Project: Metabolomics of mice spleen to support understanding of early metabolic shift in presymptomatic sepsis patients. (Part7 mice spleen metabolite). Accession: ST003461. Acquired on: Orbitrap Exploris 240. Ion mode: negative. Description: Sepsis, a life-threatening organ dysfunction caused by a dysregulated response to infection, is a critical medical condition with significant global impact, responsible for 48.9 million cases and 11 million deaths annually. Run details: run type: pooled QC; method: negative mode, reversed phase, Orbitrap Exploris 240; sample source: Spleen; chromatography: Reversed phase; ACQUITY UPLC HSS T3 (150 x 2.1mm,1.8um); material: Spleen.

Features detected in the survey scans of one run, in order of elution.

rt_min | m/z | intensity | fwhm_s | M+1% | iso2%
5.78 | 302.172 | 6.6e4 | 3 | - | -
5.78 | 314.172 | 6.0e4 | 5 | - | -
5.79 | 358.198 | 3.2e5 | 3 | 15 | -
5.79 | 290.115 | 2.1e5 | 3 | - | -
5.79 | 343.976 | 1.8e5 | 3 | - | -
5.79 | 403.068 | 1.5e5 | 3 | - | -
5.79 | 372.139 | 1.5e5 | 3 | - | -
5.79 | 345.973 | 1.3e5 | 3 | - | -
5.79 | 393.039 | 9.2e4 | 3 | - | -
5.79 | 358.071 | 7.9e4 | 3 | - | -
5.79 | 348.042 | 7.2e4 | 3 | - | -
5.79 | 254.080 | 7.1e4 | 3 | - | -
5.79 | 384.019 | 5.9e4 | 3 | - | -
5.79 | 317.020 | 5.7e4 | 3 | - | -
5.79 | 478.241 | 5.4e4 | 2 | - | -
5.80 | 471.225 | 4.9e5 | 2 | - | -
5.80 | 560.114 | 3.7e5 | 3 | - | -
5.80 | 335.034 | 3.6e5 | 3 | - | -
5.80 | 543.108 | 3.1e5 | 3 | - | -
5.80 | 325.005 | 3.0e5 | 3 | 13 | 31
5.80 | 570.142 | 2.6e5 | 3 | - | -
5.80 | 88.040 | 2.3e5 | 3 | - | -
5.80 | 308.000 | 2.3e5 | 3 | - | -
5.80 | 306.992 | 1.8e5 | 3 | - | -
5.80 | 350.172 | 1.7e5 | 3 | - | -
5.80 | 271.015 | 1.6e5 | 3 | - | -
5.80 | 334.026 | 1.6e5 | 3 | - | -
5.80 | 583.150 | 1.3e5 | 3 | - | -
5.80 | 480.964 | 1.3e5 | 3 | - | -
5.80 | 303.096 | 1.2e5 | 3 | - | -
5.80 | 281.099 | 1.1e5 | 3 | - | -
5.80 | 272.023 | 1.1e5 | 3 | - | -
5.80 | 337.034 | 1.1e5 | 3 | - | -
5.80 | 593.179 | 1.1e5 | 3 | - | -
5.80 | 376.037 | 1.0e5 | 3 | - | -
5.80 | 351.078 | 1.0e5 | 3 | - | -
5.80 | 403.021 | 8.1e4 | 3 | - | -
5.80 | 349.101 | 7.5e4 | 3 | - | -
5.80 | 309.996 | 7.4e4 | 3 | - | -
5.80 | 236.106 | 6.1e4 | 3 | - | -
5.80 | 371.083 | 5.8e4 | 3 | - | -
5.80 | 585.148 | 5.7e4 | 3 | - | -
5.80 | 318.113 | 5.6e4 | 3 | - | -
5.81 | 382.101 | 3.8e5 | 3 | - | -
5.81 | 359.974 | 3.3e5 | 3 | - | -
5.81 | 360.981 | 2.4e5 | 3 | 16 | 57
5.81 | 361.971 | 2.3e5 | 3 | - | -
5.81 | 377.183 | 2.1e5 | 3 | - | -
5.81 | 331.141 | 1.7e5 | 3 | - | -
5.81 | 386.205 | 1.5e5 | 3 | - | -
5.81 | 483.228 | 1.4e5 | 3 | - | -
5.81 | 378.036 | 9.4e4 | 3 | - | -
5.81 | 948.032 | 9.4e4 | 3 | - | -
5.81 | 323.998 | 8.7e4 | 4 | - | -
5.81 | 918.481 | 6.9e4 | 5 | - | -
5.81 | 339.838 | 5.8e4 | 35 | - | -
5.82 | 925.030 | 2.1e5 | 3 | 111 | -
5.82 | 374.981 | 1.5e5 | 3 | - | -
5.82 | 398.184 | 1.5e5 | 5 | 36 | -
5.82 | 392.035 | 1.3e5 | 3 | - | -
5.82 | 385.010 | 1.2e5 | 2 | - | -
5.82 | 226.120 | 9.8e4 | 3 | - | -
5.82 | 382.006 | 7.8e4 | 3 | - | -
5.82 | 316.151 | 7.5e4 | 4 | - | -
5.82 | 361.105 | 7.0e4 | 3 | - | -
5.82 | 274.141 | 6.8e4 | 3 | - | -
5.83 | 332.031 | 3.5e5 | 3 | - | -
5.83 | 286.177 | 2.6e5 | 5 | 17 | -
5.83 | 402.178 | 1.9e5 | 3 | - | -
5.83 | 400.170 | 7.6e4 | 5 | - | -
5.83 | 398.155 | 7.4e4 | 4 | - | -
5.85 | 227.104 | 4.0e5 | 3 | - | -
5.85 | 366.016 | 3.4e5 | 3 | - | -
5.85 | 355.987 | 2.1e5 | 3 | - | -
5.85 | 859.416 | 1.9e5 | 3 | - | -
5.85 | 321.018 | 1.3e5 | 2 | - | -
5.85 | 917.533 | 1.3e5 | 2 | - | -
5.85 | 437.241 | 1.1e5 | 3 | - | -
5.85 | 575.183 | 1.0e5 | 3 | - | -
5.86 | 325.990 | 4.6e5 | 4 | - | -
5.86 | 678.269 | 4.3e5 | 3 | - | -
5.86 | 512.113 | 4.1e5 | 3 | 27 | 29
5.86 | 130.087 | 3.3e5 | 3 | - | -
5.86 | 522.142 | 3.1e5 | 3 | - | -
5.86 | 486.294 | 2.6e5 | 3 | 25 | -
5.86 | 327.986 | 2.4e5 | 4 | - | -
5.86 | 593.330 | 1.7e5 | 2 | 65 | -
5.86 | 477.143 | 1.4e5 | 3 | - | -
5.86 | 331.082 | 1.1e5 | 3 | - | -
5.86 | 476.136 | 1.1e5 | 2 | - | -
5.86 | 298.141 | 9.6e4 | 3 | - | -
5.86 | 515.150 | 9.1e4 | 3 | - | -
5.86 | 344.183 | 7.8e4 | 3 | - | -
5.86 | 458.980 | 6.8e4 | 3 | - | -
5.86 | 112.988 | 6.5e4 | 5 | - | -
5.86 | 203.087 | 6.0e4 | 4 | - | -
5.87 | 456.168 | 4.9e5 | 3 | - | -
5.87 | 202.122 | 4.8e5 | 3 | - | -
5.87 | 326.997 | 4.4e5 | 4 | 12 | 68
5.87 | 157.135 | 3.8e5 | 3 | - | -
5.87 | 425.238 | 3.4e5 | 3 | - | -
5.87 | 269.112 | 3.2e5 | 4 | - | -
5.87 | 342.052 | 2.8e5 | 3 | 23 | 51
5.87 | 300.042 | 2.7e5 | 4 | - | -
5.87 | 318.149 | 2.4e5 | 3 | - | -
5.87 | 317.094 | 1.7e5 | 4 | - | -
5.87 | 473.220 | 1.5e5 | 3 | - | -
5.87 | 490.149 | 1.5e5 | 3 | - | -
5.87 | 315.117 | 1.4e5 | 3 | - | -
5.87 | 369.037 | 1.3e5 | 3 | - | -
5.87 | 557.101 | 1.2e5 | 3 | - | -
5.87 | 227.121 | 1.2e5 | 3 | - | -
5.87 | 500.178 | 1.1e5 | 3 | - | -
5.87 | 342.167 | 9.7e4 | 4 | - | -
5.87 | 525.161 | 9.3e4 | 3 | - | -
5.87 | 286.102 | 8.8e4 | 3 | - | -
5.87 | 305.045 | 8.7e4 | 3 | - | -
5.87 | 337.100 | 8.5e4 | 3 | - | -
5.87 | 237.101 | 7.8e4 | 3 | - | -
5.87 | 520.300 | 7.0e4 | 3 | - | -
5.87 | 350.003 | 6.7e4 | 3 | - | -
5.87 | 570.161 | 6.5e4 | 3 | - | -
5.87 | 354.016 | 6.3e4 | 4 | - | -
5.87 | 371.230 | 6.3e4 | 3 | - | -
5.87 | 299.054 | 6.0e4 | 3 | - | -
5.87 | 487.208 | 5.9e4 | 2 | - | -
5.87 | 203.074 | 5.9e4 | 5 | - | -
5.88 | 233.096 | 3.5e5 | 3 | - | -
5.88 | 446.980 | 1.9e5 | 4 | 20 | -
5.88 | 290.013 | 1.5e5 | 4 | - | -
5.88 | 504.304 | 8.1e4 | 3 | - | -
5.88 | 305.081 | 8.0e4 | 3 | - | -
5.88 | 330.991 | 5.9e4 | 3 | - | -
5.89 | 463.278 | 5.0e5 | 2 | - | -
5.89 | 345.128 | 4.9e5 | 3 | - | -
5.89 | 320.023 | 4.3e5 | 3 | - | -
5.89 | 522.156 | 4.2e5 | 3 | 28 | 38
5.89 | 559.346 | 3.5e5 | 2 | - | -
5.89 | 322.020 | 1.6e5 | 4 | - | -
5.89 | 321.031 | 1.6e5 | 3 | - | -
5.89 | 331.060 | 1.5e5 | 3 | - | -
5.89 | 357.007 | 1.1e5 | 3 | - | -
5.89 | 359.004 | 7.2e4 | 3 | - | -
5.89 | 288.156 | 6.4e4 | 3 | - | -
5.90 | 420.210 | 4.4e5 | 3 | 17 | -
5.90 | 357.214 | 2.8e5 | 3 | - | -
5.90 | 395.188 | 2.6e5 | 3 | 16 | -
5.90 | 589.357 | 2.2e5 | 2 | - | -
5.90 | 403.220 | 2.1e5 | 3 | - | -
5.90 | 356.000 | 1.3e5 | 3 | - | -
5.90 | 338.149 | 1.2e5 | 4 | - | -
5.90 | 846.375 | 1.2e5 | 3 | - | -
5.90 | 357.997 | 8.1e4 | 3 | - | -
5.90 | 333.060 | 6.5e4 | 3 | - | -
5.90 | 416.165 | 6.4e4 | 5 | - | -
5.91 | 279.084 | 5.1e5 | 3 | 10 | -
5.91 | 352.164 | 1.9e5 | 3 | - | -
5.91 | 391.199 | 1.1e5 | 3 | - | -
5.91 | 256.955 | 1.1e5 | 7 | - | -
5.91 | 331.178 | 8.3e4 | 3 | - | -
5.91 | 203.906 | 6.1e4 | 7 | - | -
5.92 | 160.842 | 4.1e5 | 7 | - | -
5.92 | 162.839 | 4.1e5 | 8 | - | -
5.92 | 225.897 | 4.0e5 | 5 | - | -
5.92 | 135.902 | 3.5e5 | 5 | - | -
5.92 | 136.910 | 3.3e5 | 11 | - | -
5.92 | 126.881 | 2.9e5 | 7 | - | -
5.92 | 180.900 | 2.6e5 | 11 | - | -
5.92 | 170.871 | 2.4e5 | 8 | - | -
5.92 | 430.181 | 2.2e5 | 3 | - | -
5.92 | 128.878 | 1.9e5 | 8 | - | -
5.92 | 155.874 | 1.9e5 | 7 | - | -
5.92 | 183.848 | 1.7e5 | 6 | - | -
5.92 | 215.868 | 1.7e5 | 5 | - | -
5.92 | 172.868 | 1.6e5 | 7 | - | -
5.92 | 229.874 | 1.5e5 | 5 | - | -
5.92 | 227.894 | 1.4e5 | 5 | - | -
5.92 | 137.899 | 1.2e5 | 5 | - | -
5.92 | 326.830 | 1.2e5 | 8 | - | -
5.92 | 187.861 | 1.2e5 | 5 | - | -
5.92 | 127.870 | 1.1e5 | 5 | - | -
5.92 | 185.845 | 9.8e4 | 6 | - | -
5.92 | 211.918 | 9.5e4 | 9 | - | -
5.92 | 182.897 | 9.3e4 | 11 | - | -
5.92 | 92.920 | 9.3e4 | 11 | - | -
5.92 | 248.887 | 9.2e4 | 5 | - | -
5.92 | 149.887 | 9.0e4 | 5 | - | -
5.92 | 238.858 | 8.5e4 | 5 | - | -
5.92 | 193.877 | 8.5e4 | 6 | - | -
5.92 | 189.858 | 7.7e4 | 5 | - | -
5.92 | 153.900 | 7.6e4 | 6 | - | -
5.92 | 219.845 | 7.5e4 | 5 | - | -
5.92 | 240.855 | 6.7e4 | 4 | - | -
5.92 | 257.913 | 6.6e4 | 10 | - | -
5.92 | 163.929 | 6.0e4 | 10 | - | -
5.92 | 197.902 | 5.6e4 | 6 | - | -
5.92 | 231.871 | 5.6e4 | 5 | - | -
5.93 | 125.873 | 1.5e5 | 5 | - | -
5.93 | 164.836 | 1.4e5 | 7 | - | -
5.93 | 217.866 | 1.1e5 | 5 | - | -
5.93 | 875.427 | 1.1e5 | 3 | 42 | -
5.94 | 284.125 | 4.3e5 | 3 | 13 | -
5.94 | 311.107 | 4.0e5 | 4 | 14 | 5
5.94 | 354.021 | 3.2e5 | 3 | - | -
5.94 | 343.130 | 2.8e5 | 3 | 21 | -
5.94 | 356.018 | 1.9e5 | 3 | - | -
5.94 | 312.079 | 1.5e5 | 3 | - | -
5.94 | 244.076 | 1.2e5 | 3 | - | -
5.94 | 457.123 | 6.7e4 | 3 | - | -
5.94 | 390.095 | 6.3e4 | 3 | - | -
5.94 | 456.030 | 5.6e4 | 3 | - | -
5.94 | 173.926 | 5.5e4 | 13 | - | -
5.94 | 358.198 | 5.4e4 | 3 | - | -
5.96 | 558.236 | 3.1e5 | 3 | - | -
5.96 | 276.102 | 3.1e5 | 3 | - | -
5.96 | 329.081 | 2.9e5 | 3 | - | -
5.96 | 319.052 | 2.5e5 | 3 | - | -
5.96 | 355.028 | 2.4e5 | 3 | - | -
5.96 | 548.207 | 2.4e5 | 3 | 42 | -
5.96 | 400.170 | 1.8e5 | 3 | - | -
5.96 | 357.025 | 1.7e5 | 3 | - | -
5.96 | 297.143 | 1.1e5 | 3 | - | -
5.96 | 328.073 | 9.9e4 | 3 | - | -
5.96 | 343.148 | 9.7e4 | 3 | - | -
5.96 | 321.049 | 9.4e4 | 3 | - | -
5.96 | 331.081 | 9.0e4 | 3 | - | -
5.96 | 475.011 | 8.3e4 | 3 | - | -
5.96 | 372.083 | 7.3e4 | 3 | - | -
5.96 | 370.084 | 6.8e4 | 3 | - | -
5.96 | 506.265 | 6.3e4 | 3 | - | -
5.96 | 308.864 | 6.2e4 | 11 | - | -
5.97 | 516.341 | 1.8e5 | 3 | - | -
5.97 | 538.165 | 1.6e5 | 3 | 21 | -
5.97 | 322.154 | 1.5e5 | 3 | - | -
5.97 | 359.183 | 9.2e4 | 3 | - | -
5.97 | 332.183 | 8.9e4 | 3 | - | -
5.97 | 368.159 | 6.5e4 | 3 | - | -
5.97 | 355.199 | 6.4e4 | 3 | - | -
5.97 | 727.342 | 6.3e4 | 4 | 40 | -
5.97 | 324.151 | 5.6e4 | 3 | - | -
5.98 | 332.146 | 3.4e5 | 3 | - | -
5.98 | 323.125 | 1.9e5 | 3 | - | -
5.98 | 334.189 | 1.3e5 | 3 | - | -
5.98 | 348.018 | 1.2e5 | 3 | - | -
5.98 | 380.194 | 1.2e5 | 3 | - | -
5.98 | 328.188 | 1.1e5 | 8 | - | -
5.98 | 314.135 | 9.1e4 | 3 | - | -
5.98 | 287.125 | 7.2e4 | 3 | - | -
5.99 | 241.119 | 4.5e5 | 3 | 13 | -
5.99 | 358.047 | 2.5e5 | 3 | - | -
5.99 | 313.049 | 2.3e5 | 3 | - | -
5.99 | 349.026 | 1.7e5 | 3 | - | -
5.99 | 281.112 | 1.6e5 | 3 | - | -
5.99 | 481.242 | 1.6e5 | 3 | - | -
5.99 | 663.265 | 1.1e5 | 3 | - | -
5.99 | 128.035 | 8.0e4 | 3 | - | -
5.99 | 413.204 | 7.0e4 | 4 | - | -
5.99 | 359.055 | 6.8e4 | 3 | - | -
5.99 | 354.052 | 6.7e4 | 3 | - | -
5.99 | 458.980 | 6.5e4 | 5 | - | -
6.00 | 444.197 | 1.5e5 | 3 | - | -
6.00 | 721.307 | 1.1e5 | 3 | 57 | -
6.00 | 408.178 | 1.1e5 | 3 | 30 | -
6.00 | 350.172 | 1.0e5 | 3 | - | -
6.00 | 868.413 | 9.5e4 | 3 | 65 | -
6.00 | 376.057 | 7.2e4 | 2 | - | -
6.01 | 267.081 | 3.6e5 | 3 | 13 | -
6.02 | 414.186 | 2.8e5 | 3 | 16 | -
6.02 | 344.031 | 2.3e5 | 3 | - | -
6.02 | 345.039 | 2.1e5 | 3 | - | -
6.02 | 210.077 | 2.1e5 | 3 | - | -
6.02 | 267.096 | 2.1e5 | 3 | - | -
6.02 | 335.011 | 1.7e5 | 3 | - | -
6.02 | 545.155 | 1.5e5 | 3 | - | -
6.02 | 299.034 | 1.4e5 | 3 | - | -
6.02 | 340.037 | 1.3e5 | 3 | - | -
6.02 | 336.170 | 1.2e5 | 3 | - | -
6.02 | 399.111 | 1.2e5 | 3 | - | -
6.02 | 513.221 | 1.1e5 | 3 | - | -
6.02 | 183.114 | 1.1e5 | 3 | - | -
6.02 | 343.995 | 9.6e4 | 19 | - | -
6.02 | 334.003 | 9.3e4 | 3 | - | -
6.02 | 546.315 | 9.1e4 | 3 | - | -
6.02 | 413.027 | 7.7e4 | 3 | - | -
6.02 | 338.149 | 7.2e4 | 2 | - | -
6.02 | 363.189 | 6.6e4 | 3 | - | -
6.02 | 477.127 | 6.3e4 | 3 | - | -
6.03 | 343.199 | 2.7e5 | 3 | 11 | -
6.03 | 875.427 | 2.7e5 | 3 | 45 | -
6.03 | 291.102 | 1.4e5 | 2 | - | -
6.03 | 457.192 | 1.1e5 | 3 | - | -
6.03 | 651.782 | 7.5e4 | 3 | 91 | -
6.03 | 363.134 | 6.3e4 | 2 | - | -
6.03 | 335.136 | 5.4e4 | 3 | - | -
6.04 | 308.125 | 5.2e5 | 3 | 15 | 9
6.04 | 464.265 | 3.6e5 | 3 | 22 | 33
6.04 | 542.281 | 2.5e5 | 3 | 26 | -
6.04 | 491.284 | 2.4e5 | 3 | - | -
6.04 | 474.294 | 2.0e5 | 3 | - | -
6.04 | 240.135 | 1.6e5 | 3 | - | -
6.04 | 428.288 | 1.3e5 | 3 | - | -
6.04 | 308.138 | 1.0e5 | 3 | - | -
6.04 | 422.118 | 8.8e4 | 3 | - | -
6.04 | 318.167 | 6.7e4 | 4 | - | -
6.04 | 386.155 | 5.4e4 | 5 | - | -
6.06 | 332.014 | 4.0e5 | 3 | 23 | -
6.06 | 321.985 | 3.4e5 | 3 | - | -
6.06 | 594.761 | 3.0e5 | 3 | 83 | -
6.06 | 322.993 | 2.6e5 | 3 | - | -
6.06 | 520.112 | 2.2e5 | 3 | - | -
6.06 | 287.016 | 1.7e5 | 3 | - | -
6.06 | 648.354 | 1.6e5 | 3 | 78 | -
6.06 | 461.244 | 1.2e5 | 3 | - | -
6.06 | 323.982 | 1.2e5 | 3 | - | -
6.06 | 269.074 | 1.0e5 | 3 | - | -
6.06 | 328.019 | 8.7e4 | 3 | - | -
6.06 | 357.961 | 8.6e4 | 3 | - | -
6.06 | 324.990 | 8.3e4 | 3 | - | -
6.06 | 371.230 | 6.2e4 | 4 | - | -
6.06 | 359.958 | 6.0e4 | 3 | - | -
6.06 | 296.092 | 5.7e4 | 3 | - | -
6.07 | 365.097 | 4.6e5 | 3 | - | -
6.07 | 348.160 | 2.6e5 | 3 | - | -
6.07 | 351.029 | 2.2e5 | 3 | - | -
6.07 | 538.120 | 2.2e5 | 3 | - | -
6.07 | 527.255 | 2.2e5 | 3 | - | -
6.07 | 339.992 | 1.9e5 | 3 | - | -
6.07 | 639.348 | 1.7e5 | 3 | - | -
6.07 | 341.000 | 1.6e5 | 3 | - | -
6.07 | 129.056 | 1.2e5 | 4 | - | -
6.07 | 407.143 | 9.0e4 | 3 | - | -
6.07 | 357.214 | 8.8e4 | 3 | - | -
6.07 | 353.029 | 8.0e4 | 3 | - | -
6.07 | 254.114 | 7.5e4 | 3 | - | -
6.07 | 419.016 | 7.5e4 | 2 | - | -
6.07 | 341.989 | 6.8e4 | 3 | - | -
6.07 | 432.946 | 5.7e4 | 3 | - | -
6.07 | 373.173 | 5.6e4 | 4 | - | -
6.07 | 422.192 | 5.6e4 | 4 | - | -
6.07 | 377.965 | 5.4e4 | 3 | - | -
6.08 | 350.021 | 3.3e5 | 3 | - | -
6.08 | 692.362 | 1.5e5 | 3 | 86 | -
6.08 | 344.183 | 1.4e5 | 3 | - | -
6.08 | 581.321 | 1.3e5 | 3 | - | -
6.08 | 680.879 | 1.2e5 | 3 | - | -
6.08 | 514.214 | 1.0e5 | 3 | - | -
6.08 | 947.522 | 1.0e5 | 3 | 98 | -
6.08 | 462.151 | 8.6e4 | 2 | - | -
6.08 | 750.427 | 8.2e4 | 2 | - | -
6.08 | 411.225 | 8.0e4 | 4 | - | -
6.08 | 329.183 | 7.7e4 | 4 | - | -
6.08 | 521.183 | 7.5e4 | 3 | - | -
6.08 | 436.197 | 7.3e4 | 3 | - | -
6.08 | 375.969 | 7.0e4 | 3 | - | -
6.08 | 277.101 | 5.8e4 | 3 | - | -
6.08 | 164.072 | 5.5e4 | 5 | - | -
6.09 | 392.108 | 2.4e5 | 3 | - | -
6.09 | 423.037 | 2.1e5 | 3 | - | -
6.09 | 378.039 | 1.6e5 | 3 | - | -
6.09 | 443.176 | 9.5e4 | 3 | - | -
6.09 | 541.373 | 9.1e4 | 3 | - | -
6.09 | 346.102 | 7.6e4 | 2 | - | -
6.09 | 258.146 | 7.1e4 | 3 | - | -
6.09 | 369.214 | 6.6e4 | 3 | - | -
6.10 | 741.358 | 2.2e5 | 3 | 37 | -
6.10 | 272.162 | 1.9e5 | 3 | - | -
6.10 | 582.290 | 1.6e5 | 3 | - | -
6.10 | 316.188 | 1.6e5 | 3 | - | -
6.10 | 609.326 | 1.5e5 | 4 | - | -
6.10 | 445.053 | 1.3e5 | 3 | - | -
6.10 | 302.172 | 1.2e5 | 3 | - | -
6.10 | 171.012 | 1.1e5 | 4 | - | -
6.10 | 304.134 | 1.0e5 | 3 | - | -
6.10 | 428.252 | 7.6e4 | 3 | - | -
6.10 | 564.308 | 7.0e4 | 3 | - | -
6.11 | 366.180 | 2.9e5 | 3 | - | -
6.11 | 393.199 | 2.5e5 | 3 | - | -
6.11 | 465.097 | 1.9e5 | 3 | - | -
6.11 | 560.367 | 1.6e5 | 2 | - | -
6.11 | 475.126 | 1.5e5 | 3 | - | -
6.11 | 420.100 | 1.3e5 | 3 | - | -
6.11 | 356.199 | 1.2e5 | 3 | - | -
6.11 | 456.076 | 1.2e5 | 3 | - | -
6.11 | 430.128 | 1.0e5 | 3 | - | -
6.11 | 455.068 | 1.0e5 | 3 | - | -
6.11 | 368.177 | 9.9e4 | 3 | - | -
6.11 | 669.400 | 8.4e4 | 3 | - | -
6.11 | 437.053 | 7.3e4 | 2 | - | -
6.11 | 389.187 | 7.2e4 | 3 | - | -
6.11 | 373.070 | 5.6e4 | 8 | - | -
6.12 | 357.251 | 3.4e5 | 3 | 18 | -
6.12 | 364.049 | 1.5e5 | 3 | - | -
6.12 | 433.210 | 1.4e5 | 3 | 19 | -
6.12 | 321.018 | 6.0e4 | 3 | - | -
6.13 | 406.050 | 5.3e5 | 3 | - | -
6.13 | 375.121 | 4.0e5 | 3 | - | -
6.13 | 288.157 | 3.3e5 | 4 | 11 | -
6.13 | 592.339 | 2.7e5 | 3 | - | -
6.13 | 396.021 | 2.6e5 | 3 | - | -
6.13 | 320.162 | 1.7e5 | 3 | - | -
